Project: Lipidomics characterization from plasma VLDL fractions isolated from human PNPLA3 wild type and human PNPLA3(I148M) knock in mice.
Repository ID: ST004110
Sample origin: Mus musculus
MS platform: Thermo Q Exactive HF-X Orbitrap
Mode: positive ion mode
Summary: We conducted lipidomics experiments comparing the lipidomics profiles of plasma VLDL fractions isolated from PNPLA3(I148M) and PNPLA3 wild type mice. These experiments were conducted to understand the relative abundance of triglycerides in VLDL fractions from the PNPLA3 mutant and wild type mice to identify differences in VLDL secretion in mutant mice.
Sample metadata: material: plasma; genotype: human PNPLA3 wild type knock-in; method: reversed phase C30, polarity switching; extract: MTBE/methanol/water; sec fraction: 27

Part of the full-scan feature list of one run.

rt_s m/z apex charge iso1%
1245 851.7108 3.3e6 1 68
1246 820.7397 3.4e6 1 60
1248 898.7867 7.3e7 1 64
1248 903.7419 5.8e6 1 65
1248 969.8242 5.0e6 1 71
1250 872.7713 1.5e8 1 61
1250 943.8082 1.1e7 1 64
1250 218.1877 1.3e6 2 22
1250 877.7262 1.3e7 1 60
1253 972.8012 2.3e6 1 58
1254 948.8025 2.4e7 1 68
1254 953.7577 1.9e6 1 64
1254 1019.8406 1.3e6 1 80
1256 922.7871 5.3e7 1 66
1256 927.7423 4.5e6 1 63
1256 993.8244 3.2e6 1 63
1258 896.7715 7.6e6 1 60
1258 974.8173 2.3e6 1 69
1259 886.7870 2.7e6 1 70
1260 860.7712 4.7e6 1 62
1260 704.6358 2.0e6 - -
1263 408.3087 1.1e6 - -
1264 924.8025 3.1e7 1 65
1264 929.7577 3.0e6 1 69
1264 995.8399 1.8e6 1 72
1265 898.7870 3.5e7 1 64
1265 903.7422 3.5e6 1 63
1265 969.8240 2.3e6 1 76
1267 951.8203 3.1e6 1 41
1268 872.7713 6.8e6 1 57
1269 829.7994 2.9e8 1 55
1269 900.8362 2.0e7 1 55
1269 834.7541 1.6e7 1 58
1269 570.5472 4.6e6 1 43
1269 207.4449 2.5e6 2 16
1269 872.8424 1.7e6 1 57
1269 882.8259 1.4e6 1 74
1269 885.8235 1.4e6 1 51
1269 207.7020 1.4e6 - -
1269 871.8439 1.2e6 - -
1269 986.9096 1.2e6 1 60
1270 828.7933 1.8e7 - -
1270 207.4512 2.5e6 2 20
1270 856.8094 2.0e6 1 51
1270 850.7281 1.9e6 1 48
1270 523.4719 1.6e6 1 43
1270 207.6957 1.4e6 - -
1270 899.8321 1.1e6 - -
1271 231.1089 3.8e6 1 11
1271 829.8722 2.0e6 - -
1272 482.4056 1.5e6 - -
1272 900.8014 9.8e7 1 65
1272 822.7555 5.6e6 1 59
1272 905.7573 4.0e6 1 80
1272 225.1954 1.1e6 - -
1273 971.8392 6.5e6 1 71
1274 874.7870 3.1e8 1 62
1274 945.8237 2.1e7 1 66
1274 879.7416 1.4e7 1 66
1274 218.6915 2.9e6 2 21
1274 218.6984 2.2e6 2 20
1274 218.9423 1.7e6 - -
1274 218.9491 1.4e6 - -
1274 930.8138 1.3e6 1 79
1274 577.5184 1.2e6 1 53
1275 895.7155 1.8e6 1 60
1275 575.5035 1.7e6 1 32
1275 601.5188 1.7e6 1 43
1275 917.8299 1.6e6 1 72
1275 941.8309 1.5e6 1 89
1275 929.8259 1.2e6 - -
1277 848.7711 4.6e7 1 60
1277 919.8064 3.2e6 1 70
1278 926.8168 9.5e6 1 69
1278 853.7264 3.2e6 1 55
1281 723.6597 1.2e6 1 55
1284 862.7869 4.4e6 1 59
1284 707.6068 2.8e6 - -
1286 950.8182 3.2e6 1 75
1286 836.7712 1.5e6 1 68
1286 708.6102 1.4e6 1 26
1286 914.8183 1.1e6 1 61
1288 408.3086 1.2e6 - -
1289 888.8027 4.4e6 1 56
1289 924.8028 2.3e6 1 68
1292 688.6036 1.3e7 1 51
1293 369.3516 1.5e7 1 30
1294 723.6598 1.2e6 1 57
1295 902.8179 5.4e7 1 64
1295 926.8182 1.2e7 1 65
1295 907.7727 3.2e6 1 59
1295 973.8547 2.7e6 1 75
1296 245.1245 4.4e6 - -
1297 947.8393 1.3e7 1 53
1297 881.7572 9.3e6 1 62
1297 603.5350 1.4e6 1 42
1297 219.2023 1.3e6 - -
1298 876.8025 1.8e8 1 60
1298 900.8024 5.4e6 1 62
1298 577.5185 2.1e6 1 40
1298 219.1954 1.7e6 2 22
1298 219.4463 1.1e6 - -
1299 928.8325 1.1e7 1 68
1299 855.7428 2.0e6 1 49
1300 850.7866 3.8e7 1 60
1300 921.8225 2.4e6 1 68
1301 681.6511 4.9e6 1 50
1301 322.2951 4.1e6 1 20
1302 714.6191 1.6e8 1 54
1302 369.3516 1.3e8 1 30
1302 719.5739 5.1e6 1 52
1302 665.6561 1.9e6 - -
1302 391.2839 1.4e6 - -
1302 243.2110 1.4e6 - -
1302 257.2264 1.2e6 1 25
1303 824.7708 7.1e6 1 69
1303 697.5926 1.9e6 1 46
1303 785.6553 1.2e6 1 72
1308 707.6071 1.6e6 - -
1309 664.6036 4.9e6 1 52
1310 890.8186 3.3e6 1 64
1311 327.2505 1.8e6 - -
1311 343.1727 1.3e6 - -
1312 728.6349 5.9e6 1 54
1312 383.3673 4.7e6 1 33
1313 864.8021 1.6e6 1 65
1315 422.3416 4.8e6 1 32
1315 391.2839 1.9e6 - -
1315 984.8783 1.7e6 1 47
1315 436.3577 1.5e6 - -
1315 680.4812 1.3e6 - -
1315 696.5776 3.2e6 - -
1315 657.5935 1.6e6 - -
1315 860.8074 1.1e6 1 47
1316 690.6191 4.4e8 1 52
1316 673.5924 7.5e6 1 56
1316 215.1796 4.2e6 - -
1316 203.1796 3.4e6 1 16
1316 761.6557 3.3e6 1 50
1316 273.2576 2.7e6 1 21
1316 217.1951 2.5e6 - -
1316 216.1829 1.2e6 - -
1316 235.2420 1.2e6 - -
1317 369.3516 6.8e8 1 30
1317 243.2108 8.4e6 1 22
1317 257.2263 5.7e6 1 22
1317 287.2732 4.4e6 1 25
1317 259.2420 4.1e6 1 23
1317 233.2264 3.7e6 1 18
1317 229.1950 3.3e6 1 24
1317 219.2108 3.2e6 - -
1317 201.1640 2.5e6 - -
1317 438.3791 2.4e6 1 29
1317 313.2886 1.9e6 - -
1317 1041.9374 1.8e6 1 88
1317 261.2575 1.8e6 - -
1317 205.1950 1.7e6 - -
1317 699.6042 1.6e6 1 40
1317 221.2263 1.5e6 - -
1317 305.2472 1.4e6 - -
1317 245.2263 1.4e6 - -
1317 285.2575 1.4e6 - -
1318 695.5741 7.1e6 - -
1318 247.2420 3.3e6 1 26
1318 663.4542 2.2e6 1 50
1318 386.3778 1.3e6 1 35
1318 207.2107 1.1e6 - -
1318 658.5963 1.1e6 - -
1319 305.2686 2.8e6 - -
1319 834.7917 1.6e6 1 56
1320 701.6198 1.6e7 - -
1320 685.6249 9.4e6 - -
1320 228.1959 3.5e6 - -
1320 397.3829 2.1e6 1 32
1320 742.6503 2.1e6 1 56
1321 931.8525 2.1e6 1 39
1322 716.6347 4.3e6 1 56
1323 904.8341 1.2e7 1 65
1324 956.8648 1.3e6 1 72
1326 383.3674 2.1e7 1 32
1326 704.6351 1.5e7 1 50
1326 878.8185 1.1e7 1 64
1328 930.8493 3.0e6 - -
1328 271.1516 1.8e6 - -
1328 327.2505 1.6e6 1 15
1328 910.8253 1.4e6 1 64
1329 852.8027 4.8e6 1 63
1329 343.1727 1.3e6 1 15
1330 707.6071 1.7e6 1 46
1334 397.3830 1.4e7 1 34
1334 718.6501 1.0e7 1 54
1336 640.6033 5.2e6 1 41
1337 687.6340 1.5e6 - -
1337 245.2263 1.5e6 - -
1337 680.4810 1.5e6 1 53
1338 369.3516 6.0e8 1 30
1338 666.6189 3.1e8 1 50
1338 257.2263 5.4e6 1 24
1338 671.5741 5.0e6 1 44
1338 1017.9369 4.9e6 1 82
1338 259.2420 4.1e6 1 22
1338 287.2732 3.7e6 1 23
1338 247.2420 3.4e6 1 21
1338 203.1795 3.1e6 1 14
1338 649.5920 2.9e6 1 40
1338 233.2264 2.8e6 1 28
1338 273.2576 2.7e6 1 18
1338 229.1949 2.7e6 1 27
1338 201.1639 2.5e6 - -
1338 219.2108 2.4e6 - -
1338 663.4541 2.3e6 - -
1338 217.1951 2.2e6 1 17
1338 386.3777 2.1e6 1 22
1338 737.6561 2.0e6 1 57
1338 205.1952 1.4e6 - -
1338 313.2886 1.2e6 - -
1339 243.2108 7.1e6 1 19
1339 215.1796 3.7e6 1 17
1339 261.2576 1.2e6 - -
1340 422.3416 4.8e6 1 29
1340 836.8069 1.2e6 1 59
1341 692.6346 2.2e7 1 61
1342 702.6227 7.3e6 - -
1342 686.6282 4.3e6 - -
1342 410.3478 2.3e6 1 26
1342 391.2840 1.9e6 - -
1342 250.9878 1.4e6 - -
1343 349.2948 2.1e6 - -
1343 888.8386 1.4e6 1 68
1343 350.3264 1.4e6 1 26
1343 454.3742 1.2e6 - -
1345 862.8235 2.5e6 1 57
1346 932.8655 1.7e6 1 74
1347 383.3674 1.1e7 1 32
1347 680.6352 6.1e6 - -
1350 906.8498 2.5e6 1 65
1353 397.3831 5.3e6 1 32
1353 694.6509 2.6e6 1 53
1354 938.8555 1.3e6 1 71
1355 880.8340 1.6e6 1 57
1356 271.1516 2.0e6 - -
1357 408.3087 1.2e6 1 28
1358 707.6070 2.4e6 1 47
1358 704.6353 2.0e6 - -
1358 343.1728 1.5e6 - -
1359 327.2505 1.9e6 - -
1364 338.3416 4.4e6 1 24
1364 366.3215 3.4e6 - -
1365 675.6786 3.6e7 1 50
1365 1026.9968 3.4e6 1 89
1365 257.2264 2.8e6 1 23
1365 674.6723 2.4e6 - -
1365 864.8390 2.1e6 1 64
1365 215.1798 1.7e6 1 22
1365 233.2265 1.3e6 - -
1365 247.2420 1.3e6 1 18
1365 386.3779 1.3e6 1 23
1366 369.3517 2.8e8 1 30
1366 422.3417 5.2e6 1 32
1366 243.2109 3.5e6 1 14
1366 391.2841 2.2e6 1 31
1366 287.2733 1.7e6 1 22
1366 259.2420 1.6e6 1 28
1366 680.4811 1.5e6 1 50
1366 229.1948 1.3e6 - -
1366 203.1796 1.3e6 - -
1366 702.6523 1.2e6 - -
1367 668.6349 2.8e7 1 50
1367 1019.9534 2.8e6 1 69
1367 394.3494 2.1e6 1 38
1367 663.4543 2.0e6 1 49
1367 916.8700 1.3e6 1 74
1370 838.8233 1.1e6 1 73
1371 890.8549 2.0e6 1 73
1375 383.3673 3.2e6 1 34
1376 267.1064 6.1e6 - -
1378 369.3517 5.8e7 1 30
1378 642.6192 3.5e6 1 42
1385 918.8864 1.2e6 1 70
1392 892.8703 2.3e6 1 59
1399 866.8544 1.3e6 1 68
1421 253.0907 6.3e6 - -
1439 408.3086 1.4e6 - -
1440 205.1296 1.4e6 - -
1446 343.1727 2.0e6 - -
1476 723.6019 1.1e7 1 51
1476 703.6315 5.7e6 1 45
1477 271.1515 2.4e6 - -
1498 707.6068 3.5e6 - -
1500 721.5860 1.1e6 - -
1506 725.6086 1.6e6 - -
1507 708.6101 2.0e6 - -
1507 1005.8580 1.5e6 - -
1517 202.1300 1.4e6 - -
1518 303.1176 1.6e6 1 15
1519 225.0959 5.4e6 1 8
1519 327.2505 3.7e6 1 17
1519 206.1038 1.3e6 - -
1519 281.1971 1.2e6 - -
1519 355.2817 1.2e6 1 22
1520 239.1115 2.1e7 1 8
1520 203.1139 6.8e6 1 8
1520 201.1347 6.7e6 1 8
1520 209.1019 5.1e6 1 7
1520 253.1659 4.1e6 1 12
1520 273.1669 1.9e6 - -
1520 371.2769 1.5e6 1 25
1520 208.1194 1.4e6 - -
1520 215.1504 1.3e6 - -
1520 217.1296 1.7e7 1 8
1520 239.1501 5.1e6 1 11
1520 213.1346 2.7e6 - -
1520 217.1047 2.5e6 - -
1520 223.1185 1.8e6 - -
1520 229.1296 1.7e6 - -
1520 353.1545 1.4e6 - -
1520 267.1815 1.3e6 - -
1521 225.1347 9.0e6 1 11
1521 205.1449 3.1e6 1 15
1521 226.9515 2.7e6 - -
1521 315.1775 2.5e6 - -
1521 331.1724 2.2e6 - -
1521 227.1502 1.7e6 - -
1521 211.1917 1.5e6 1 16
1521 253.2022 1.4e6 1 13
1521 255.0854 1.4e6 - -
1521 267.2179 1.2e6 - -
1521 241.1659 1.2e6 - -
1521 215.1140 1.1e6 - -
1522 211.1192 6.9e6 1 10
1522 237.1710 6.5e6 1 12
1522 341.1932 3.9e6 1 12
1522 209.1399 3.0e6 1 11
1522 207.1606 2.9e6 1 11
1522 325.1617 2.6e6 1 11
1522 251.1503 2.4e6 1 12
1522 251.1866 2.2e6 1 13
1522 299.1825 1.9e6 1 14
1522 345.1882 1.6e6 - -
1522 325.1981 1.5e6 - -
1522 337.1603 1.4e6 - -
1522 237.1346 1.3e6 - -
1522 323.1825 1.2e6 - -
1523 211.1554 4.1e7 1 11
1523 223.1918 5.2e6 1 13
1523 223.1555 4.4e6 1 11
1523 339.1775 3.0e6 1 13
1523 221.1398 3.0e6 1 11
1523 252.1444 2.9e6 1 10
1523 207.1243 2.2e6 1 10
1523 353.1932 2.2e6 - -
1523 235.1554 1.9e6 - -
1523 311.1824 1.9e6 1 13
1523 327.1774 1.8e6 - -
1523 240.1455 1.6e6 - -
1523 281.1720 1.6e6 - -
1523 339.2138 1.5e6 - -
1523 337.2344 1.4e6 1 18
1523 254.1612 1.2e6 - -
1523 345.2761 1.2e6 1 23
1523 337.1981 1.2e6 - -
1524 209.1762 5.0e7 1 12
1524 238.1664 1.9e6 - -
1524 323.2189 1.6e6 1 15
1524 365.2408 1.4e6 - -
1524 331.2603 1.3e6 1 20
1524 295.1876 1.2e6 - -
1526 230.1238 1.4e6 - -
1527 243.1565 1.9e6 - -
1528 261.0658 1.2e6 - -
1529 255.2179 2.6e6 1 14
1529 235.1302 2.2e6 1 10
1529 333.2396 1.3e6 1 23
1530 239.1867 1.2e7 1 12
1530 267.1928 1.7e6 - -
1531 573.9007 4.3e6 - -
1531 379.0137 3.1e6 - -
1532 241.2023 4.6e6 1 12
1533 297.2033 1.6e6 1 12
1535 225.1711 6.4e7 1 12
1536 227.1866 1.4e6 1 12
1537 379.0137 1.4e6 - -
1539 245.1721 2.6e6 - -
1539 227.1614 1.2e6 - -
1544 227.0703 1.9e6 1 10
1545 208.0395 1.3e6 1 10
1546 211.1167 5.8e6 1 8
